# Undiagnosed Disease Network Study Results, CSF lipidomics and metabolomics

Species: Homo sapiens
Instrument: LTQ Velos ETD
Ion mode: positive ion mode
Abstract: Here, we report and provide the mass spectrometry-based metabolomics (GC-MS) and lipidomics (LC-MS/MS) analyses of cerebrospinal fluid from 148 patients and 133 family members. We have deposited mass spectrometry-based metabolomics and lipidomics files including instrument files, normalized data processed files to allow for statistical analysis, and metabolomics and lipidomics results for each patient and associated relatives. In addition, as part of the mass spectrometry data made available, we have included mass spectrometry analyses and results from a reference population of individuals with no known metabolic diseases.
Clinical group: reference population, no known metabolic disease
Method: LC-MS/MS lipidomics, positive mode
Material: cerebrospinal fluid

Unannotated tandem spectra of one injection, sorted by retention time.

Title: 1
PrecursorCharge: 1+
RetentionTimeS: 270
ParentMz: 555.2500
mzs: [253.111,495.231,496.216,497.209,545.875]
intensities: [2,49,100,70,3]

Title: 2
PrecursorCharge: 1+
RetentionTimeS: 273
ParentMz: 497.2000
mzs: [181.027,195.043,196.046,197.047,314.125,370.187,371.190,440.133,441.135,497.198]
intensities: [22,87,40,26,34,61,45,100,98,78]

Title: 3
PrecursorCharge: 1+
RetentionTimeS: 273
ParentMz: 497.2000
mzs: [195.143,370.250,371.247,439.403,440.274,441.145,441.767]
intensities: [4,8,4,25,100,78,2]

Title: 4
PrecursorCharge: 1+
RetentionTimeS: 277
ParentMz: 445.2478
mzs: [253.152,313.183,319.257,333.146,357.162,385.260,399.215,427.187,428.185,429.076]
intensities: [18,50,28,14,22,29,20,100,41,91]

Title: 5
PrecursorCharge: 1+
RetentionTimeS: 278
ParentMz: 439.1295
mzs: [165.053,195.047,259.285,313.132,383.085,421.204]
intensities: [3,100,3,17,32,2]

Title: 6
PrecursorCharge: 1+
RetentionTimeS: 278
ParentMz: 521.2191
mzs: [132.911,232.830,244.189,303.170,383.142,450.726,451.116,483.218,521.219]
intensities: [3,4,3,8,4,4,4,4,100]

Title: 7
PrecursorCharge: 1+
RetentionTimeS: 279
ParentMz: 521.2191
mzs: [303.217,433.329,444.303,461.260,463.213,469.238,485.350,502.527,503.339,504.324]
intensities: [28,20,21,41,48,27,16,18,100,48]

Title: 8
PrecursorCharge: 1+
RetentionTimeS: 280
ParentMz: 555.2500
mzs: [253.139,425.242,467.284,495.289,496.279,497.183,499.140,537.278,546.026,546.947]
intensities: [21,22,20,68,98,100,29,50,19,19]

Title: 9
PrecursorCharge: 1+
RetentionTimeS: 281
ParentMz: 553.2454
mzs: [131.839,239.035,253.048,265.755,371.125,420.952,427.189,458.426,495.194,497.139]
intensities: [5,7,100,5,9,5,11,5,7,12]

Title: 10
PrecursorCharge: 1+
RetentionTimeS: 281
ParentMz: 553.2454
mzs: [253.058,427.158,474.776,493.429,495.195,496.019,497.191,535.388,536.285,544.908]
intensities: [38,19,3,4,100,4,58,7,3,12]

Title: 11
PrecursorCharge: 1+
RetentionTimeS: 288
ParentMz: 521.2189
mzs: [433.323,444.324,461.233,463.277,469.363,475.312,502.682,503.356,504.387,516.247]
intensities: [18,35,59,100,32,20,26,74,23,21]

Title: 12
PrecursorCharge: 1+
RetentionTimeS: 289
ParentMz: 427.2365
mzs: [185.130,269.172,295.150,315.307,339.154,367.240,369.235,381.298,409.254,410.346]
intensities: [23,36,22,61,27,45,31,26,100,53]

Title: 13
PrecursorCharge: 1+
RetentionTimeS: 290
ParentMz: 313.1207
mzs: [129.070,175.016,181.085,227.048,231.079,257.058,271.168,283.110,295.170,313.121]
intensities: [1,24,3,18,2,29,2,2,2,100]

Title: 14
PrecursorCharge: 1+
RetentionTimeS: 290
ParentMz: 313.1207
mzs: [83.078,175.006,225.227,227.095,253.226,257.058,267.199,271.161,277.204,295.173]
intensities: [53,24,5,8,7,100,10,5,6,32]

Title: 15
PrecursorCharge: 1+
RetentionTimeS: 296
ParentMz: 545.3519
mzs: [413.182,415.172,419.216,457.275,485.166,487.307,510.172,513.420,527.224,528.376]
intensities: [23,31,24,27,56,55,29,30,100,50]

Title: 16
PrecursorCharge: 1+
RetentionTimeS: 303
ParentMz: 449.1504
mzs: [393.083,431.211]
intensities: [100,2]

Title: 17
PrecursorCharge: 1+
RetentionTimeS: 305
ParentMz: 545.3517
mzs: [245.109,335.140,357.200,419.156,489.144,510.257,513.150,527.337,528.311,536.509]
intensities: [31,19,49,68,28,24,46,100,32,25]

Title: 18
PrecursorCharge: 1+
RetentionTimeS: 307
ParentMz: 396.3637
mzs: [159.086,164.102,165.107,180.097,191.113,192.097,192.119,273.275,332.311,364.338]
intensities: [9,100,4,6,29,25,9,2,26,10]

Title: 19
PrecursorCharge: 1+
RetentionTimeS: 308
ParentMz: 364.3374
mzs: [159.086,164.101,165.107,191.113,192.097,192.119,224.145,306.296,332.312,364.338]
intensities: [10,100,5,33,25,14,2,3,13,5]

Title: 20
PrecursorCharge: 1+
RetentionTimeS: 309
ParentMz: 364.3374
mzs: [164.109,165.115,191.120,192.111,304.327,331.403,332.307]
intensities: [100,3,13,4,7,11,73]

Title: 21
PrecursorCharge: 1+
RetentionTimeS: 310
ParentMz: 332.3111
mzs: [159.086,164.101,179.087,192.097,192.119,332.311]
intensities: [3,3,2,12,5,100]

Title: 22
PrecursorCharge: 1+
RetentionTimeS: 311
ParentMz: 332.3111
mzs: [159.079,164.161,192.099,193.037,255.126,287.339,297.241,304.342,314.275,315.140]
intensities: [25,3,100,4,3,4,4,6,10,37]

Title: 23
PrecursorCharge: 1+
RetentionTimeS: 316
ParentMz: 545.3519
mzs: [244.987,419.185,485.256,487.187,489.203,498.107,526.708,527.569,536.311,536.976]
intensities: [43,100,22,12,37,12,11,23,94,47]

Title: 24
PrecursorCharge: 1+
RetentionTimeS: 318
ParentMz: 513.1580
mzs: [177.032,189.032,213.009,245.095,401.034,457.097,513.160]
intensities: [4,4,100,6,13,71,10]

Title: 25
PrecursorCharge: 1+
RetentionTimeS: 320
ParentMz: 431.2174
mzs: [101.060,189.032,245.095,263.048,301.158,319.111,375.174,431.220]
intensities: [2,27,100,7,12,39,73,3]

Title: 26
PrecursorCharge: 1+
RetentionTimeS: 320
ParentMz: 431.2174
mzs: [245.077,301.159,313.185,375.159,375.834]
intensities: [14,10,3,100,3]

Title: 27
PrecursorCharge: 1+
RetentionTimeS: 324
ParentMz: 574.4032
mzs: [497.416,514.315,515.187,527.464,538.481,539.408,556.456,557.343,565.325,566.104]
intensities: [25,11,13,18,18,25,46,96,100,28]

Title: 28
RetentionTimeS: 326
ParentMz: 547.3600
mzs: [407.285,487.254,488.326,489.216,503.338,511.302,529.337,530.381,538.245,541.172]
intensities: [8,74,12,10,11,10,100,76,10,8]

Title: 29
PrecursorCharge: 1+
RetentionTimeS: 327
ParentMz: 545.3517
mzs: [179.218,210.960,272.317,311.318,357.240,386.249,415.355,445.412,471.264,527.243]
intensities: [45,39,83,52,64,56,55,40,76,100]

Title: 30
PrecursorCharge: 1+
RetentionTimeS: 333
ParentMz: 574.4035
mzs: [487.321,497.353,514.189,515.252,535.733,538.511,539.346,556.301,557.315,566.058]
intensities: [14,50,11,9,9,13,37,100,98,18]

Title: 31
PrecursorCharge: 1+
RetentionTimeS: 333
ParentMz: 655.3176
mzs: [181.027,227.048,231.079,283.111,313.121,369.184,487.130,543.193,599.256,655.319]
intensities: [7,3,2,9,24,41,11,93,100,34]

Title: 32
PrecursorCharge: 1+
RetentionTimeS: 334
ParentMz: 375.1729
mzs: [263.048,319.111,375.174]
intensities: [46,100,61]

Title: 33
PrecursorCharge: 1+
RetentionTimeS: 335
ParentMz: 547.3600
mzs: [341.199,475.087,487.183,488.334,489.288,503.327,529.319,530.372,538.159,538.921]
intensities: [6,12,40,9,12,7,73,53,100,21]

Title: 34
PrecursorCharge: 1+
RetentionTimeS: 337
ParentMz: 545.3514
mzs: [292.276,394.268,415.418,488.593,505.174,519.174,523.480,528.237,535.720,536.713]
intensities: [46,72,57,99,43,100,41,92,67,45]

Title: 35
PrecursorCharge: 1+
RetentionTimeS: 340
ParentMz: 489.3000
mzs: [238.805,319.110,320.113,321.115,322.958,375.168,376.177,377.180,432.240,433.243]
intensities: [3,4,15,13,4,11,62,100,6,16]

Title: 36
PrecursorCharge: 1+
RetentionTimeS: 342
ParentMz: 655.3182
mzs: [181.027,227.048,231.079,283.110,313.121,369.184,487.130,543.193,599.256,655.319]
intensities: [7,2,2,9,23,42,10,93,100,34]

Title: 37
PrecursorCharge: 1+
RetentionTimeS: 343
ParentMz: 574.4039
mzs: [416.336,452.417,487.488,497.262,529.344,538.678,539.392,556.396,557.433,565.684]
intensities: [4,3,3,13,4,4,5,100,61,5]

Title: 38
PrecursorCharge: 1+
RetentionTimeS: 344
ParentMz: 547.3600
mzs: [475.068,487.271,529.253,530.320,538.159,538.872]
intensities: [7,3,9,5,100,20]

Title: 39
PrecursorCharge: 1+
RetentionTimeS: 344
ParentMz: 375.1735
mzs: [263.048,319.111,375.174]
intensities: [47,100,62]

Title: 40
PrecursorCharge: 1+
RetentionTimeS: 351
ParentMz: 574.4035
mzs: [452.355,487.363,488.438,497.425,511.208,514.279,539.328,555.360,556.458,557.338]
intensities: [47,71,29,66,24,21,59,18,100,89]

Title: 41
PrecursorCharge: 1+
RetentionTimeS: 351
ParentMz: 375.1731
mzs: [263.048,319.111,320.115,375.174]
intensities: [49,100,2,64]

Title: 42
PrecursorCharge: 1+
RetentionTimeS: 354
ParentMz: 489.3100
mzs: [376.168,377.174,431.283,432.286,433.243,471.359,472.356]
intensities: [7,9,5,49,100,25,32]

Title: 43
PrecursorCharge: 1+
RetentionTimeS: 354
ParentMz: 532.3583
mzs: [403.223,431.191,487.263,514.719,515.362]
intensities: [3,22,98,6,100]

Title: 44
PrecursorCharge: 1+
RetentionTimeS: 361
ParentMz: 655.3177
mzs: [181.027,227.048,231.079,283.110,313.121,369.184,487.130,543.193,599.256,655.319]
intensities: [7,2,2,8,23,41,11,93,100,34]

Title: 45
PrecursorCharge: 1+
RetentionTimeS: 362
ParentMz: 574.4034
mzs: [421.212,481.147,482.013,497.418,515.202,516.278,539.386,556.130,557.351,565.106]
intensities: [13,100,28,26,20,16,37,33,58,14]

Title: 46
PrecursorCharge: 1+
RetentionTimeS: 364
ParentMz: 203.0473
mzs: [95.025,103.085,109.002,143.127,159.165,161.195,161.960,167.114,173.148,185.228]
intensities: [3,6,3,100,10,2,5,7,5,40]

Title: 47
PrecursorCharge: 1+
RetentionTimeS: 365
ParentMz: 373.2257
mzs: [137.096,142.184,232.288,250.129,254.250,256.217,269.268,270.268,273.014,317.115]
intensities: [41,48,42,48,100,83,65,77,51,96]

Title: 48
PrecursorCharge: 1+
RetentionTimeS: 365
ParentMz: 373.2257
mzs: [269.266,302.264,303.143,313.130,317.203,337.311,341.173,355.246,356.266,357.095]
intensities: [29,29,17,31,43,14,25,100,38,34]

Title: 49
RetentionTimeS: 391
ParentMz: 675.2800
mzs: [333.085,388.154,389.148,507.094,561.159,562.162,563.157,618.225,619.220,675.283]
intensities: [5,2,12,10,3,12,73,14,100,37]

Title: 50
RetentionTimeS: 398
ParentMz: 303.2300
mzs: [179.114,181.148,193.123,243.191,245.194,247.165,257.195,267.219,275.172,285.216]
intensities: [8,5,8,7,19,8,19,9,7,100]

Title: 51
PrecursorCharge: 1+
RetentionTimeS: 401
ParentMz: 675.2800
mzs: [200.990,333.085,389.148,507.094,561.160,562.163,563.157,618.226,619.220,675.284]
intensities: [5,15,17,22,4,20,100,12,70,15]

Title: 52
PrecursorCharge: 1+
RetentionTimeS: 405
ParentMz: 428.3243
mzs: [201.069,285.142,286.217,315.392,316.217,318.952,368.275,393.303,410.308,411.309]
intensities: [100,11,18,6,7,13,9,15,23,47]

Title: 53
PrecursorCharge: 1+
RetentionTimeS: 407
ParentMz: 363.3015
mzs: [195.074,257.242,275.282,303.169,305.187,307.223,321.383,327.299,345.262,346.195]
intensities: [29,9,8,40,11,26,11,11,100,27]

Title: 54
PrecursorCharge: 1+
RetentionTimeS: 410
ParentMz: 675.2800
mzs: [200.990,333.085,389.147,507.093,561.159,562.162,563.157,618.225,619.220,675.284]
intensities: [6,16,19,22,5,18,100,14,71,14]

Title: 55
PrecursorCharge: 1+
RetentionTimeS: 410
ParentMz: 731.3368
mzs: [547.402,594.563,653.409,654.542,671.570,673.375,675.229,695.525,713.552,714.649]
intensities: [4,4,6,12,8,100,12,4,42,25]

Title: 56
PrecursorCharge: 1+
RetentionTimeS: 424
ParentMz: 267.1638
mzs: [123.106,169.090,183.217,203.225,207.155,209.163,211.238,225.205,231.182,249.271]
intensities: [24,52,19,13,20,19,25,29,14,100]

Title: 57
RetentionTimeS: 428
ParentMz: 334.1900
mzs: [97.103,113.121,124.076,149.049,273.241,274.205,315.238,316.292,317.237]
intensities: [2,2,100,2,2,2,2,5,7]

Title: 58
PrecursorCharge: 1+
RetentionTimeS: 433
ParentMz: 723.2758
mzs: [310.968,367.043,423.112,437.119,611.130,667.195,705.412]
intensities: [3,22,9,19,4,100,4]

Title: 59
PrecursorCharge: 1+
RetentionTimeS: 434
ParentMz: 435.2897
mzs: [321.030,347.203,373.322,375.135,377.174,389.272,399.290,403.445,417.255,418.264]
intensities: [7,10,7,15,25,13,17,8,100,14]

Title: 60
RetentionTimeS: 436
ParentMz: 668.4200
mzs: [127.016,128.022,212.249,228.075,242.259,245.095,368.268,402.216,542.409,553.372]
intensities: [6,4,11,15,48,6,100,13,96,6]

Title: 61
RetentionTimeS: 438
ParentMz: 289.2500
mzs: [187.165,193.220,201.185,215.185,217.220,229.169,231.270,245.246,271.246,271.938]
intensities: [3,3,3,4,3,3,3,13,100,4]

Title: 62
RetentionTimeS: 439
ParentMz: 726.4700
mzs: [184.074,228.074,242.259,367.261,368.268,369.061,370.067,440.144,542.409,668.427]
intensities: [5,3,16,6,100,9,5,3,99,3]

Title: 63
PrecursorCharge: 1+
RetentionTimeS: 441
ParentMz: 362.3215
mzs: [189.098,190.144,221.250,222.142,223.085,345.149]
intensities: [3,3,6,100,3,2]

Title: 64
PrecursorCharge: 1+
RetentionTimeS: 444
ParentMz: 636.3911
mzs: [184.074,195.043,196.049,335.235,336.242,440.136,496.199]
intensities: [2,17,33,5,100,43,33]

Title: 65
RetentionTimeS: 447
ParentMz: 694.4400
mzs: [184.074,199.055,335.232,336.241,440.130,485.267,496.199,544.339,580.328,636.392]
intensities: [13,6,10,100,10,18,51,12,10,49]

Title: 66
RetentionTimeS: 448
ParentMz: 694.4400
mzs: [544.421,634.541,635.540,636.539,676.481,677.440]
intensities: [10,2,6,100,4,3]

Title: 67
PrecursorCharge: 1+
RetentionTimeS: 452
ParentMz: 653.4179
mzs: [503.197,565.238,593.487,594.884,595.533,597.245,621.478,635.474,636.417,644.836]
intensities: [5,5,10,6,10,10,6,23,100,5]

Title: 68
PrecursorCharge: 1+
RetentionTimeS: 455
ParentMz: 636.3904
mzs: [184.074,195.043,196.049,335.235,336.242,440.136,441.142,496.199,580.231]
intensities: [32,17,33,5,100,41,2,33,2]

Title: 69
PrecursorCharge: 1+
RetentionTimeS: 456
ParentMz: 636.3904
mzs: [184.048,196.119,335.346,336.259,496.184,579.304,580.339,618.457,619.488]
intensities: [9,2,7,100,17,2,28,2,2]

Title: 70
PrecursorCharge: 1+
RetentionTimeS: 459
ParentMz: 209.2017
mzs: [100.124,139.117,149.058,151.168,152.188,163.212,167.005,182.184,191.114,192.194]
intensities: [14,31,39,15,20,13,44,54,100,13]

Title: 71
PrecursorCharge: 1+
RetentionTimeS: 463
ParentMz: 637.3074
mzs: [511.948,526.098,581.191,581.854]
intensities: [10,22,71,100]

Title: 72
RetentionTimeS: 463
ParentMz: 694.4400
mzs: [184.074,413.037,440.137,496.199,497.203,510.383,511.387,525.164,636.391,637.394]
intensities: [25,5,24,70,17,100,32,4,47,19]

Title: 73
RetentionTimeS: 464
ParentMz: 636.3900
mzs: [184.074,322.226,369.185,370.190,440.136,454.321,496.199,497.202,510.383,636.391]
intensities: [3,9,3,5,31,3,62,3,100,9]

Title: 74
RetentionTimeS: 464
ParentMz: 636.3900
mzs: [440.111,496.139,509.396,510.388,580.265,581.226,636.400]
intensities: [3,23,3,100,7,73,15]

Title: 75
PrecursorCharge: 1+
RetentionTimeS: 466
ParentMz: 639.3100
mzs: [337.025,338.028,393.088,394.091,395.093,526.185,527.188,582.248,583.251,639.314]
intensities: [3,3,4,8,7,15,30,26,100,16]

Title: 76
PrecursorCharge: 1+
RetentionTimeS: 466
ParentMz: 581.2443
mzs: [147.118,239.048,295.111,337.026,393.089,394.092,469.120,525.183,526.186,581.246]
intensities: [6,6,3,34,50,5,21,88,17,100]

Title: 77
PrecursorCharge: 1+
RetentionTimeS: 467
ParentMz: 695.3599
mzs: [581.510,636.350,637.465,638.421,657.439,677.879,679.467,686.594,687.240,687.881]
intensities: [22,25,100,28,14,9,11,11,43,22]

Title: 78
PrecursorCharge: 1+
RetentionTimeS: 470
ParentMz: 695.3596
mzs: [184.189,565.282,607.436,636.614,637.434,656.966,660.203,671.505,686.749,693.095]
intensities: [3,8,3,10,3,6,4,3,100,3]

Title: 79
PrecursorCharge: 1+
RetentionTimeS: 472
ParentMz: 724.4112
mzs: [636.494,637.442,638.412,675.589,685.809,689.579,690.574,694.923,706.576,707.577]
intensities: [31,52,36,100,55,40,80,36,48,44]

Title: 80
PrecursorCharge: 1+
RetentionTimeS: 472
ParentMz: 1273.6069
mzs: [337.025,393.090,469.119,525.183,581.245,637.307,675.149,735.031,826.362,902.253]
intensities: [5,9,5,32,100,25,2,2,2,2]

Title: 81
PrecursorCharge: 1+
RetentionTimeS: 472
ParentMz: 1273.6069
mzs: [525.184,581.263,637.351]
intensities: [10,36,100]

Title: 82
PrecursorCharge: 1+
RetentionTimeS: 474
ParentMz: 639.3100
mzs: [337.025,338.028,393.088,394.091,395.093,526.185,527.188,582.249,583.251,639.315]
intensities: [3,3,5,8,6,15,32,25,100,14]

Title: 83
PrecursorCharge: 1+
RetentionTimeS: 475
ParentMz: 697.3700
mzs: [184.075,191.242,212.271,238.209,244.248,525.164,581.237,659.290,660.293,675.566]
intensities: [7,6,6,6,7,6,18,100,17,7]

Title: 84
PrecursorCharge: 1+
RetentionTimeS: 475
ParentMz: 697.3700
mzs: [625.980,637.361,638.401,658.646,659.463,660.324,679.464,688.438,689.082]
intensities: [15,100,9,2,30,6,4,9,10]

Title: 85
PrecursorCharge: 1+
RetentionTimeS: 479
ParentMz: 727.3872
mzs: [313.121,369.184,370.187,557.209,558.212,613.271,614.276,669.335,670.338,727.386]
intensities: [7,41,7,20,5,85,23,100,34,6]

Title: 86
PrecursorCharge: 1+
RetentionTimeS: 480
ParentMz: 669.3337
mzs: [181.027,283.112,313.122,369.185,370.188,557.210,558.214,613.274,614.278,669.337]
intensities: [25,15,36,100,24,48,16,74,30,32]

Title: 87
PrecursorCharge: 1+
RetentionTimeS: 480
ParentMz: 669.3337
mzs: [369.888,370.803,371.884,558.497,560.609,613.278,613.999]
intensities: [12,9,3,56,3,100,95]

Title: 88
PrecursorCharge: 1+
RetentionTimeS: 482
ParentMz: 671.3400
mzs: [181.027,313.122,369.185,370.188,371.190,558.213,559.215,614.276,615.278,671.341]
intensities: [26,27,68,97,37,57,38,100,83,49]

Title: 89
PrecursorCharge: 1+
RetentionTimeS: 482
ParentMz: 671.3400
mzs: [369.685,370.866,557.692,558.570,559.499,613.457,614.134,614.852]
intensities: [7,14,6,13,4,7,88,100]

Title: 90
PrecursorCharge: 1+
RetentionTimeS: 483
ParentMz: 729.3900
mzs: [369.184,370.187,557.199,558.215,613.272,614.274,615.272,669.333,670.337,671.342]
intensities: [25,28,8,12,33,73,21,21,100,42]

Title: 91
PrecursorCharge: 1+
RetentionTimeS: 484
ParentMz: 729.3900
mzs: [669.440,670.440,671.402]
intensities: [22,100,18]

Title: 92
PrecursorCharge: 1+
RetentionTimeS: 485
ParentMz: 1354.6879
mzs: [502.929,669.276,686.463,691.398,775.336,1041.877,1135.807,1225.661,1272.408,1291.548]
intensities: [26,93,39,100,46,30,47,28,26,27]

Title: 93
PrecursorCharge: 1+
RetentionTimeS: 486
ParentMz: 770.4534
mzs: [669.404,670.493,671.478]
intensities: [100,3,3]

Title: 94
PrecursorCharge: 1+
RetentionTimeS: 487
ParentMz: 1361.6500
mzs: [691.399,692.379,693.350]
intensities: [59,100,59]

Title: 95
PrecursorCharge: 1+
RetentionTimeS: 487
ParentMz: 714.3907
mzs: [181.027,245.095,283.110,313.121,339.174,369.184,501.147,557.208,613.271,669.335]
intensities: [8,4,6,16,2,69,2,37,100,76]

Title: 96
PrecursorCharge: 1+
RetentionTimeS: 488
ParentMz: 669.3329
mzs: [181.027,245.095,283.110,313.121,339.173,369.184,501.146,557.208,613.271,669.335]
intensities: [16,7,11,29,3,100,4,55,99,47]

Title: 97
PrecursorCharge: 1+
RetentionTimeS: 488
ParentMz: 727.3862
mzs: [224.000,314.830,360.844,369.183,394.013,491.803,545.611,557.203,613.270,669.333]
intensities: [6,5,5,28,5,5,6,29,77,100]

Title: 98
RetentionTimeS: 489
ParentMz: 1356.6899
mzs: [532.651,691.414,849.747,857.516,939.265,1271.945,1273.887,1298.845,1319.370,1331.268]
intensities: [37,100,40,36,35,57,83,36,45,75]

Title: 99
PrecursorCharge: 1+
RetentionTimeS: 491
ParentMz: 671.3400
mzs: [181.027,313.121,369.184,370.187,371.190,558.212,559.214,614.275,615.277,671.340]
intensities: [27,26,72,100,36,59,39,100,86,50]

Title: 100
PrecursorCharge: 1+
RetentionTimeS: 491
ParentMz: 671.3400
mzs: [369.197,370.187,558.213,559.209,613.597,614.332,615.174]
intensities: [4,6,5,3,20,100,54]

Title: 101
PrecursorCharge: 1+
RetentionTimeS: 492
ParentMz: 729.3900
mzs: [669.432,670.427,671.422]
intensities: [19,100,28]

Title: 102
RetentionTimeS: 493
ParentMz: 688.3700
mzs: [145.848,184.074,245.224,310.796,329.664,478.519,558.189,613.259,614.261]
intensities: [50,100,54,60,54,59,71,99,81]

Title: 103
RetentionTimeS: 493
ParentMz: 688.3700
mzs: [629.375,671.386]
intensities: [3,100]

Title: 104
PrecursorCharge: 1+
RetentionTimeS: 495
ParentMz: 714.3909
mzs: [181.027,184.075,245.095,283.110,283.264,313.121,369.184,557.208,613.271,669.335]
intensities: [4,3,3,4,3,10,45,25,95,100]

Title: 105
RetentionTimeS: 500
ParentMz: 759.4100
mzs: [241.064,245.095,301.158,371.200,401.210,402.214,645.299,701.360,702.364]
intensities: [7,11,4,5,100,10,2,34,6]

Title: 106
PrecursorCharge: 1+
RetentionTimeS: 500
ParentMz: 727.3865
mzs: [147.118,239.032,369.184,371.126,427.189,557.204,613.271,615.215,669.335,671.276]
intensities: [2,33,8,26,100,3,13,12,14,19]

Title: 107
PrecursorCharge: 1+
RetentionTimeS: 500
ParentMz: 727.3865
mzs: [427.186,615.247,669.343,671.267,672.087]
intensities: [42,5,100,99,3]

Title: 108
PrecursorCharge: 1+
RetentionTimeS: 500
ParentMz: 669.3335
mzs: [181.027,245.095,283.110,313.121,339.173,369.184,383.200,557.208,613.271,669.334]
intensities: [16,8,11,28,3,100,3,52,99,45]

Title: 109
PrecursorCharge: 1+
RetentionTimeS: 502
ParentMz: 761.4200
mzs: [241.064,242.066,245.095,246.098,301.159,401.211,402.214,403.216,702.362,703.365]
intensities: [15,7,25,11,4,81,100,24,15,12]

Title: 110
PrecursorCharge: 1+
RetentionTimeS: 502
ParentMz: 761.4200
mzs: [701.654,702.416,703.321]
intensities: [16,100,15]

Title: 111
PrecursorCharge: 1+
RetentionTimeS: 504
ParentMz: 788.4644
mzs: [189.032,241.063,245.094,301.156,305.753,371.197,401.210,401.396,646.172,701.358]
intensities: [4,14,19,3,3,6,100,3,2,16]

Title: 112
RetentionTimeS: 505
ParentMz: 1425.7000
mzs: [723.374,724.391,725.453]
intensities: [62,100,50]

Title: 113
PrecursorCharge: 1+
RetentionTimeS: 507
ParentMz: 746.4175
mzs: [189.032,241.063,245.095,301.157,371.200,401.211,701.360]
intensities: [4,12,20,3,4,100,10]

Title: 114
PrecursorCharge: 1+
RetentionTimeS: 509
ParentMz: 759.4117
mzs: [189.032,241.063,245.095,301.156,315.138,371.200,401.211,459.217,701.360]
intensities: [3,10,16,3,2,4,100,2,14]

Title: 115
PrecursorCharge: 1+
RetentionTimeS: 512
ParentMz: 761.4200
mzs: [241.064,242.067,245.094,246.098,397.758,401.210,402.214,403.217,702.364,745.159]
intensities: [17,8,27,13,4,88,100,17,16,5]

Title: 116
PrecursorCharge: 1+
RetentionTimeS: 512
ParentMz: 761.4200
mzs: [701.445,702.395,703.348]
intensities: [10,100,28]

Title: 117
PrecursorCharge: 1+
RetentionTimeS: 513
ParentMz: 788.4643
mzs: [96.920,103.053,113.940,189.032,241.063,245.095,401.210,573.618,582.953,701.366]
intensities: [4,4,4,5,10,15,100,4,4,12]

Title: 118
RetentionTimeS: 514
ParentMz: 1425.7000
mzs: [723.373,724.373,725.351]
intensities: [68,100,71]
